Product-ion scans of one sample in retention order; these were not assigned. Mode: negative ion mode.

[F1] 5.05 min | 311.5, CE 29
294.3 17
293.2 100
292.1 7
276.3 9
275.2 35
249.1 5
201.0 46
185.0 8
183.2 9
172.1 6
170.9 89
155.0 4

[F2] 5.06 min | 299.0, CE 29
283.2 5
281.2 5
237.2 4
223.0 100

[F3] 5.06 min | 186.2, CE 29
167.9 55
166.9 100
165.8 40
148.0 50
146.8 48
146.0 14
124.9 28
123.8 52
123.0 17
121.9 19
115.8 20
92.7 23
91.7 30
90.8 20

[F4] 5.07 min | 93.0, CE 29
92.8 100
78.9 1
59.9 1

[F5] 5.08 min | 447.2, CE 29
447.1 100
432.1 5
418.3 6
417.2 22
367.3 1
348.3 2
347.1 10
267.2 3
240.8 2
179.0 3
158.9 6
148.8 10

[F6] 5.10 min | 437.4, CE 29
306.1 16
305.1 100
161.0 10

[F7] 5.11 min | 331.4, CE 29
331.3 26
314.4 23
313.3 100

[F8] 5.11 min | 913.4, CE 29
675.3 35
657.4 79
656.8 15
653.4 35
635.3 100
543.4 4
397.3 65
379.1 93
287.1 6
277.3 21
255.2 8

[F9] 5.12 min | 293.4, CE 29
276.2 7
275.2 100
185.0 7
171.0 28

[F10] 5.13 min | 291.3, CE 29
289.2 6
275.2 6
274.2 9
273.2 55
272.5 6
247.2 28
209.1 7
197.1 14
193.1 6
185.9 9
185.0 100
171.1 12
141.1 5
124.9 7

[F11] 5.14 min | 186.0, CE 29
186.0 23
168.0 58
166.9 100
165.9 50
148.0 46
147.0 50
146.2 22
125.0 27
123.9 41
121.8 20
115.8 24
92.8 21
91.7 29
90.8 20

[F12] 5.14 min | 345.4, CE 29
332.4 7
331.3 29
314.3 24
313.2 100

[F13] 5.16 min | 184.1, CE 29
166.0 100
165.0 56
146.9 37
145.9 33
144.9 17
140.0 15
138.9 20
123.9 18
120.8 24
119.8 18
92.8 18
91.8 16
90.9 20
88.9 56

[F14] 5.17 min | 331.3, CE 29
331.2 28
314.3 24
313.2 100

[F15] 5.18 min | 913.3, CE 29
675.1 31
657.2 97
653.4 23
635.3 87
565.3 4
543.3 7
415.1 7
397.1 52
379.1 100
305.1 5
287.2 7
277.3 30
255.2 9

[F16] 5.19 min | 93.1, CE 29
92.8 100
71.9 1

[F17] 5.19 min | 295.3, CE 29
295.2 10
278.2 19
277.3 100
276.4 7
251.2 6
237.1 5
210.0 5
195.0 10
186.0 5
185.0 5
178.9 7
172.0 6
170.9 67

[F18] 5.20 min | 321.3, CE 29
303.3 100
302.7 6
277.2 17
263.1 6
165.1 6

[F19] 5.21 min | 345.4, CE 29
332.3 8
331.4 29
314.3 24
313.3 100

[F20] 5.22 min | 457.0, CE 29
438.5 36
421.5 13
413.8 43
412.5 100
397.3 15
396.5 13
395.5 25
394.8 24
347.3 12
295.3 14
285.3 16
258.4 12
242.1 53
216.9 14

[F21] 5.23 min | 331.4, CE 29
331.3 26
314.2 24
313.2 100

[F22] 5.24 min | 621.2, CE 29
579.1 10
560.9 6
551.2 10
537.1 100

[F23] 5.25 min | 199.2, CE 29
199.1 100
183.0 1
182.1 1
181.0 4
155.0 1

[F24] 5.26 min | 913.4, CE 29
893.6 5
675.3 34
657.3 95
653.4 32
652.7 4
635.3 92
543.4 9
415.2 8
397.2 57
379.1 100
305.0 5
287.1 7
277.3 25
255.3 5

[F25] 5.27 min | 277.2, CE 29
234.1 18
233.1 100

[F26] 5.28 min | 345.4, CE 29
332.4 8
331.3 28
314.4 23
313.3 100

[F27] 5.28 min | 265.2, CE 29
265.1 5
96.6 100

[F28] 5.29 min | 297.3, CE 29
297.2 100
233.1 3
211.9 3
197.9 4
184.0 9
182.9 63

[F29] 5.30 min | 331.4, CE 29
331.2 24
314.3 24
313.3 100

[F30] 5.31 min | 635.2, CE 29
593.3 7
551.1 100
533.1 4

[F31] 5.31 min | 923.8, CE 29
894.6 60
893.6 100
891.5 17
615.2 6
614.2 13
613.3 6
597.3 8
541.2 37
484.2 7
483.2 23
469.4 5
468.2 13

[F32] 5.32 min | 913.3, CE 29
893.5 5
675.3 28
657.2 87
653.2 28
635.2 86
543.3 11
415.2 8
397.2 57
379.2 100
361.4 4
305.2 5
287.2 5
277.3 23
255.2 6

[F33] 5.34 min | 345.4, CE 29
332.3 7
331.2 27
314.2 23
313.3 100

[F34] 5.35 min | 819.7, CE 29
564.4 25
563.4 82
538.5 21
537.3 100

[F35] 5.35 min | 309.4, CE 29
309.2 54
291.3 6
122.9 6
96.6 100

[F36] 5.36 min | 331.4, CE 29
331.3 25
314.3 23
313.3 100

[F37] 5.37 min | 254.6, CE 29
254.5 100
237.1 1
235.2 1
234.3 7
233.2 1
210.0 1
209.2 1

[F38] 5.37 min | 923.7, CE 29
894.6 60
893.6 100
891.5 18
615.2 5
614.3 15
613.3 6
597.4 7
541.3 38
484.3 8
483.2 25
469.4 5
468.2 12

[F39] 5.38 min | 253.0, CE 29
253.4 92
234.1 100

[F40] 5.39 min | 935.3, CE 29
675.1 32
657.1 100
397.2 28
379.1 43
277.2 20

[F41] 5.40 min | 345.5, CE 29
332.3 8
331.3 28
314.2 24
313.2 100

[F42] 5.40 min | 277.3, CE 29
275.1 34
260.1 6
259.2 26
257.2 7
234.2 20
233.1 100
179.1 4

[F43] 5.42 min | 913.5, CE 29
894.6 10
893.6 17
675.3 30
657.2 98
653.3 33
635.3 99
543.3 32
542.4 9
485.3 18
484.4 9
470.3 9
397.1 56
379.1 100
277.3 29

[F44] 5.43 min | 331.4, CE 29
331.3 27
314.3 23
313.3 100

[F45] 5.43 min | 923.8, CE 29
894.6 60
893.6 100
891.6 18
615.5 6
614.4 13
613.6 8
597.4 7
541.4 44
484.3 7
483.4 24
469.3 5
468.3 13

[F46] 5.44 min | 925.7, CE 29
896.6 7
895.6 39
894.7 78
893.6 100
892.5 14
615.4 7
614.5 14
597.3 6
542.4 21
541.3 16
484.4 13
483.3 27
469.3 6
468.3 11

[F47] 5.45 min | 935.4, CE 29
675.2 32
657.1 100
415.3 4
397.3 30
379.1 50
277.2 22

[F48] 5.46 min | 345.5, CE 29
332.3 7
331.3 27
314.2 23
313.3 100

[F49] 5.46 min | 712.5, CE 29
551.5 7
550.5 45
533.5 15
532.5 100
271.1 9

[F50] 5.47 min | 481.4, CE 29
409.4 100
245.0 14

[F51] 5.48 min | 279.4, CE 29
279.2 4
262.2 20
261.1 100

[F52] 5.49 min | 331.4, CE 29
331.3 25
314.3 22
313.3 100

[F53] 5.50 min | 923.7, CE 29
894.6 57
893.7 100
891.6 22
615.4 6
614.3 13
613.5 8
597.4 8
541.2 49
526.4 5
484.3 6
483.2 25
469.5 4
468.3 13

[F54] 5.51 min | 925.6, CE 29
895.6 38
894.6 69
893.6 100
892.5 14
891.5 6
615.4 7
614.4 14
613.4 6
597.4 7
542.3 17
541.3 18
484.4 11
483.3 29
468.4 11

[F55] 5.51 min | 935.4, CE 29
675.3 31
657.2 100
397.2 28
379.0 43
277.1 23

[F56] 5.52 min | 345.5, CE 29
332.5 7
331.3 29
314.3 20
313.4 100

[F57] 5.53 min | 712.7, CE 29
551.6 13
550.5 47
533.5 22
532.5 100
271.1 8

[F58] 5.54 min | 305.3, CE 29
287.2 100

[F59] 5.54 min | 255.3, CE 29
255.2 100
238.2 2
237.2 9

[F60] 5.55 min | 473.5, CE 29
473.4 100
459.4 3
458.4 14
457.4 11
444.3 1
443.3 2
416.5 1
268.3 1
267.2 4
206.1 3
205.0 12

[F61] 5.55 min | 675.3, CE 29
415.2 28
397.0 100
305.1 6
235.1 5

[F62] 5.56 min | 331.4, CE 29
331.3 26
314.3 23
313.3 100

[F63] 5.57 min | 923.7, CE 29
894.6 58
893.6 100
891.7 16
615.4 6
614.3 14
613.3 8
597.3 7
555.2 9
541.3 53
526.3 5
484.3 7
483.3 22
482.4 5
468.2 13

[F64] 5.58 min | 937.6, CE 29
908.6 24
907.6 100
905.4 5
657.1 9
628.4 4
555.3 23

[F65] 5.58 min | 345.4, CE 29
332.2 8
331.3 28
314.2 24
313.2 100

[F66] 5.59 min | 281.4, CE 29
281.3 100
264.3 12
263.2 87
96.8 4

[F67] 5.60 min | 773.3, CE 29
641.7 15
513.2 8
277.2 100

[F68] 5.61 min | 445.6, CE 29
428.5 5
427.4 14
416.5 12
415.4 38
332.4 4
331.3 19
314.3 20
313.3 100
295.3 5
190.9 12

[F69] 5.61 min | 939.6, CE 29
909.6 31
908.7 48
907.8 100
906.7 4
556.3 13
555.2 19

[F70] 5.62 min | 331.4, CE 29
331.3 26
314.3 22
313.3 100

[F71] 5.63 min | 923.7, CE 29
894.6 58
893.6 100
891.5 18
614.5 14
613.5 9
597.3 7
555.3 31
541.4 53
540.7 6
497.2 7
484.4 7
483.3 23
482.3 7
468.3 13

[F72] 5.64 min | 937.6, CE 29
908.6 39
907.6 100
905.6 6
628.2 4
555.3 42

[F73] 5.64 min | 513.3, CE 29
277.2 100
253.0 9

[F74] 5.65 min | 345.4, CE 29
332.3 7
331.3 27
314.3 22
313.2 100

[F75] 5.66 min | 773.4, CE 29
513.1 11
277.2 100

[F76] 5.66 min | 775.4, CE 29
513.2 9
278.2 16
277.2 100

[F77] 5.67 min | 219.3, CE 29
219.1 100
190.1 5
177.1 2
176.0 9
175.0 3
163.1 4
162.0 21
161.1 7
149.0 3
147.8 21
146.9 7
135.0 3
134.0 19
133.0 33

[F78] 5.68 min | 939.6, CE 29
909.6 38
908.6 73
907.5 100
556.3 16
555.3 14
497.3 4

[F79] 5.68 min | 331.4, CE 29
331.4 26
314.3 23
313.3 100

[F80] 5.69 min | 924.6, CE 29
905.7 14
895.7 29
894.7 76
893.7 100
893.1 23
891.7 19
614.3 19
613.3 15
555.2 79
542.4 17
541.3 92
497.2 18
483.3 29
482.4 20

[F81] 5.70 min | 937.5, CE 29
908.6 23
907.7 100
905.6 5
555.2 40

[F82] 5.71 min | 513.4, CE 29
277.2 100
253.2 10

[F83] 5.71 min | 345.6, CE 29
332.3 8
331.2 28
314.3 23
313.3 100

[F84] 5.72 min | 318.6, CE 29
318.6 100
304.3 2
299.5 17
298.6 57
297.5 11

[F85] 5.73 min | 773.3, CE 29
513.1 11
277.2 100

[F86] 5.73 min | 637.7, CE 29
505.5 11
394.4 6
339.5 8
318.5 100
317.5 97

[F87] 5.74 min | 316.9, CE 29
316.5 36
303.3 4
298.5 6
297.6 100
296.6 20
285.2 12
284.1 5
273.9 6

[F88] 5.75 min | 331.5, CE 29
331.2 27
314.3 23
313.2 100

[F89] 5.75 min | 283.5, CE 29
283.3 100
266.3 12
265.3 55

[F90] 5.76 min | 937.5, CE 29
908.6 19
907.7 100
905.5 6
657.2 4
628.3 4
555.2 37

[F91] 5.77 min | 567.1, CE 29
283.4 100

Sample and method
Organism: Nicotiana tabacum
Preparation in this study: Lyophilized leaf (6 mg) extracted in methanol with recovery standards on a MicroLab STAR system; split for LC and GC. LC-MS on Thermo LTQ in positive and negative ion modes.
Method: LC-MS negative ion mode, Thermo LTQ
Material: leaf
Strain: White Burley
Dataset: M-CMV infected Nicotiana tabacum
